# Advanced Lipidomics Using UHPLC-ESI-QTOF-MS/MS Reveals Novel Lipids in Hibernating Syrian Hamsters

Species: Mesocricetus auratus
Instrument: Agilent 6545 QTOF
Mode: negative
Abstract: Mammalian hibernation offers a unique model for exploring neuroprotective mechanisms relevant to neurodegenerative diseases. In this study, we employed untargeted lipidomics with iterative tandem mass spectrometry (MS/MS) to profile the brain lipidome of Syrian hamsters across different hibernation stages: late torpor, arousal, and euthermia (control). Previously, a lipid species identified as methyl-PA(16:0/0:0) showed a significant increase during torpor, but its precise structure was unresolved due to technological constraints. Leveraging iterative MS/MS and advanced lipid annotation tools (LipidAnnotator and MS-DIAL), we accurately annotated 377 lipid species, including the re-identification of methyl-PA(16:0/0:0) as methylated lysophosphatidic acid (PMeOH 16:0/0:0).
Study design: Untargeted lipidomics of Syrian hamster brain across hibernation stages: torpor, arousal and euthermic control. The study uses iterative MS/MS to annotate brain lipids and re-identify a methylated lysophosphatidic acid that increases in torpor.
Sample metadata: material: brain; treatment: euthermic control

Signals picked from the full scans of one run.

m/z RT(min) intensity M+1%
349.215 2.41 1.2e3 -
366.265 2.41 9.7e2 -
427.212 2.42 3.8e3 31
305.215 2.42 1.9e3 -
573.242 2.42 1.6e3 30
677.454 2.42 1.1e3 -
412.212 2.42 1.1e3 30
191.180 2.42 1.1e3 -
502.293 2.43 1.2e3 -
313.238 2.45 4.9e3 22
634.336 2.45 2.1e3 28
578.344 2.45 1.0e3 -
242.220 2.47 3.1e3 -
143.071 2.47 9.7e2 -
411.290 2.47 1.0e3 -
962.487 2.48 9.7e2 -
648.351 2.50 9.9e2 48
534.281 2.51 1.7e3 26
526.293 2.51 1.1e3 43
433.297 2.51 9.9e2 -
297.243 2.52 8.4e3 25
356.280 2.52 3.2e3 29
380.280 2.52 2.6e3 30
616.284 2.52 1.0e3 -
473.283 2.52 1.8e3 48
361.259 2.53 5.6e3 22
394.296 2.53 2.1e3 36
349.274 2.53 2.0e3 29
419.315 2.53 9.8e2 -
670.392 2.54 1.4e3 44
638.363 2.54 1.2e3 38
449.267 2.55 2.8e3 27
654.362 2.55 2.5e3 41
429.288 2.55 1.1e3 -
769.378 2.56 1.2e3 60
668.376 2.57 1.5e3 41
549.241 2.57 2.1e3 30
607.472 2.58 6.4e3 45
467.238 2.58 4.2e3 27
629.454 2.58 3.8e3 44
1224.233 2.58 2.6e3 44
411.230 2.58 2.4e3 22
369.242 2.58 2.2e3 35
652.381 2.58 1.7e3 37
388.211 2.58 1.6e3 -
285.221 2.58 1.2e3 -
412.342 2.58 1.0e3 -
723.541 2.58 9.6e2 51
401.215 2.59 6.7e3 26
259.243 2.59 3.8e3 28
798.564 2.59 3.3e3 60
529.400 2.59 2.4e3 30
642.484 2.59 1.5e3 35
325.213 2.59 1.4e3 -
680.341 2.59 1.3e3 39
491.238 2.60 2.5e3 24
480.311 2.60 2.1e3 35
880.567 2.60 1.6e3 42
662.362 2.60 1.4e3 40
604.361 2.60 1.3e3 -
711.523 2.60 1.3e3 59
1049.678 2.60 1.2e3 71
425.327 2.61 3.2e3 31
339.252 2.61 3.0e3 19
568.324 2.61 2.1e3 31
518.289 2.61 1.7e3 -
592.304 2.61 1.5e3 -
536.299 2.61 1.2e3 -
502.293 2.61 1.1e3 50
718.352 2.62 3.6e3 31
319.228 2.62 3.3e3 25
800.354 2.62 1.5e3 33
682.357 2.62 1.1e3 40
674.305 2.62 1.0e3 38
622.372 2.62 2.5e3 43
658.331 2.63 1.1e3 39
297.243 2.64 6.6e3 -
526.293 2.64 2.6e3 35
443.300 2.65 3.0e3 32
557.300 2.65 1.7e3 -
337.274 2.65 1.1e3 -
327.289 2.65 1.0e3 -
323.258 2.67 1.4e3 -
499.342 2.67 1.1e3 34
377.215 2.67 9.7e2 -
321.244 2.67 2.5e3 21
636.387 2.68 4.3e3 39
395.239 2.68 1.0e3 -
599.319 2.68 9.8e2 41
642.299 2.69 4.4e3 38
534.281 2.69 3.8e3 32
419.316 2.69 2.0e3 -
407.316 2.69 1.2e3 32
500.275 2.69 1.2e3 -
420.319 2.69 9.8e2 -
680.254 2.69 9.6e2 30
447.310 2.70 8.1e3 30
511.350 2.70 3.0e3 -
724.302 2.70 1.8e3 35
504.309 2.70 1.5e3 35
576.269 2.70 1.2e3 -
598.250 2.70 1.2e3 -
957.594 2.70 9.8e2 54
449.325 2.71 2.3e3 -
616.284 2.71 2.1e3 29
430.296 2.71 1.8e3 -
586.290 2.71 1.6e3 -
698.286 2.71 9.6e2 -
269.248 2.72 1.7e3 -
431.302 2.72 1.4e3 -
450.329 2.73 1.0e3 -
354.300 2.75 1.5e3 -
390.267 2.76 4.3e3 26
512.355 2.76 1.2e3 -
744.367 2.77 2.4e3 41
606.356 2.77 1.5e3 24
610.313 2.77 1.1e3 56
662.364 2.77 6.0e3 37
325.274 2.77 2.2e3 32
369.301 2.77 2.1e3 -
353.270 2.77 1.2e3 34
826.369 2.77 1.2e3 37
407.257 2.78 2.9e3 25
729.382 2.78 2.5e3 43
517.254 2.78 1.4e3 31
512.356 2.78 1.3e3 -
506.324 2.78 1.0e3 -
602.307 2.79 3.6e3 32
111.004 2.79 2.5e3 -
346.274 2.79 1.8e3 23
491.337 2.79 1.7e3 34
684.310 2.79 1.1e3 48
398.265 2.80 7.5e3 -
382.296 2.80 3.3e3 25
616.323 2.80 2.9e3 30
698.325 2.80 9.8e2 -
305.248 2.81 5.8e3 24
370.296 2.81 5.4e3 28
469.316 2.81 2.5e3 33
493.352 2.81 9.7e2 38
697.356 2.82 1.9e3 50
608.320 2.83 3.1e3 30
640.346 2.84 4.7e3 36
323.259 2.84 2.7e3 28
349.235 2.84 1.7e3 21
630.301 2.84 1.5e3 42
413.292 2.84 9.7e2 -
489.277 2.85 9.9e2 -
756.395 2.85 9.5e2 -
506.288 2.86 1.6e3 28
664.281 2.86 1.1e3 -
806.306 2.86 1.1e3 33
560.296 2.87 7.2e3 28
724.303 2.87 1.7e3 38
576.269 2.87 1.1e3 -
642.299 2.87 4.0e3 34
401.302 2.87 1.8e3 -
681.322 2.87 1.3e3 47
586.292 2.87 1.0e3 41
620.356 2.89 1.2e3 -
546.280 2.90 2.9e3 26
628.284 2.90 1.3e3 -
411.251 2.91 2.0e3 29
610.312 2.91 1.4e3 37
655.421 2.91 1.2e3 42
433.272 2.92 4.9e3 21
341.305 2.92 6.2e3 27
504.309 2.92 1.8e3 -
552.330 2.92 1.1e3 49
505.314 2.92 1.0e3 -
389.297 2.93 1.2e3 34
468.298 2.93 1.1e3 50
602.345 2.94 1.8e3 39
340.285 2.94 9.7e2 -
437.290 2.95 2.9e3 -
534.319 2.95 2.2e3 39
423.311 2.95 1.5e3 39
525.351 2.95 1.2e3 -
415.321 2.97 2.7e3 29
622.371 2.97 2.2e3 30
375.275 2.97 1.5e3 -
417.326 2.97 1.2e3 -
548.335 2.98 2.5e3 43
576.366 2.98 2.3e3 39
135.030 2.99 1.6e3 -
431.314 2.99 1.2e3 -
433.322 3.00 2.8e3 34
718.429 3.00 1.1e3 40
387.251 3.00 1.1e3 -
401.293 3.02 1.1e3 -
725.388 3.02 1.1e3 55
568.361 3.02 1.1e3 41
652.346 3.02 1.0e3 -
408.313 3.03 1.4e3 42
491.337 3.03 1.1e3 -
417.287 3.04 1.2e3 35
368.316 3.06 5.1e3 25
407.315 3.06 2.4e3 -
151.026 3.06 1.2e3 -
389.297 3.06 1.0e3 34
